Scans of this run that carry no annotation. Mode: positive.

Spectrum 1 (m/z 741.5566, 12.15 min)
117.095[48] 175.136[46] 380.248[56] 389.252[55] 409.267[75] 438.289[100] 438.792[47] 447.294[68] 467.310[94] 467.811[51] 496.331[76] 505.335[58] 525.351[71] 554.373[52] 563.376[47] 621.416[62] 679.461[73] 737.500[70]

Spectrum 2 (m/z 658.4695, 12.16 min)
117.095[55] 419.265[54] 433.285[54] 439.282[56] 446.287[55] 453.294[72] 477.305[57] 482.312[67] 504.323[56] 540.855[60] 569.384[58] 583.394[63] 584.380[55] 591.392[56] 655.942[83] 656.183[62] 656.443[100] 656.698[67]

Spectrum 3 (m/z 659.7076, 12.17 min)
186.126[69] 226.954[89] 395.252[78] 417.269[82] 438.287[70] 439.278[62] 446.290[100] 447.292[65] 468.311[66] 475.310[59] 497.326[64] 504.332[68] 511.339[60] 525.350[58] 569.377[64] 642.428[65] 651.435[60] 656.436[72]

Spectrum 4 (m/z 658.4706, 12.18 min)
117.096[100] 388.246[83] 409.267[54] 431.285[58] 453.293[80] 467.817[63] 468.302[60] 482.318[74] 497.319[59] 505.336[57] 511.341[87] 525.352[59] 540.357[58] 583.398[54] 651.426[56] 656.188[78] 656.436[57] 656.690[79]

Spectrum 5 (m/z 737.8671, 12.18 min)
99.084[35] 117.095[100] 157.108[34] 175.135[75] 186.127[45] 380.250[55] 389.253[63] 409.268[66] 438.290[84] 447.296[80] 467.311[80] 496.332[66] 505.335[68] 525.352[53] 554.374[50] 563.376[65] 621.420[57] 679.461[78]

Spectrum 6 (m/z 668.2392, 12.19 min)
117.094[34] 226.952[39] 389.250[24] 431.282[18] 438.286[20] 439.280[20] 447.293[31] 467.308[40] 504.328[22] 511.338[18] 525.351[18] 592.383[26] 648.438[19] 648.687[22] 665.958[57] 666.211[100] 666.453[75] 666.706[61]

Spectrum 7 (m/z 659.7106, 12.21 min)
117.096[69] 133.088[44] 175.138[51] 226.956[53] 320.864[59] 438.293[100] 446.284[90] 467.308[54] 482.314[61] 482.820[48] 511.337[44] 525.352[50] 526.347[47] 533.349[60] 540.359[60] 569.384[46] 583.403[49] 656.444[49]

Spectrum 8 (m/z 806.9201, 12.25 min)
99.084[49] 115.081[56] 117.095[100] 133.090[34] 175.137[40] 226.953[42] 233.179[42] 313.201[28] 380.247[24] 388.241[26] 409.271[26] 446.283[35] 446.792[25] 505.340[36] 533.352[24] 621.413[33] 679.457[27] 737.501[24]

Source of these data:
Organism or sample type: Mus musculus
Instrument: impact
Health: healthy
Infection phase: pre
Treatment: uninfected control
Material: feces
Extract: 50% methanol
Method: LC-MS C18 positive ESI, maXis Impact
Time: day 0 post-infection
Latitude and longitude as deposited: 32.84 N, 117.26 W
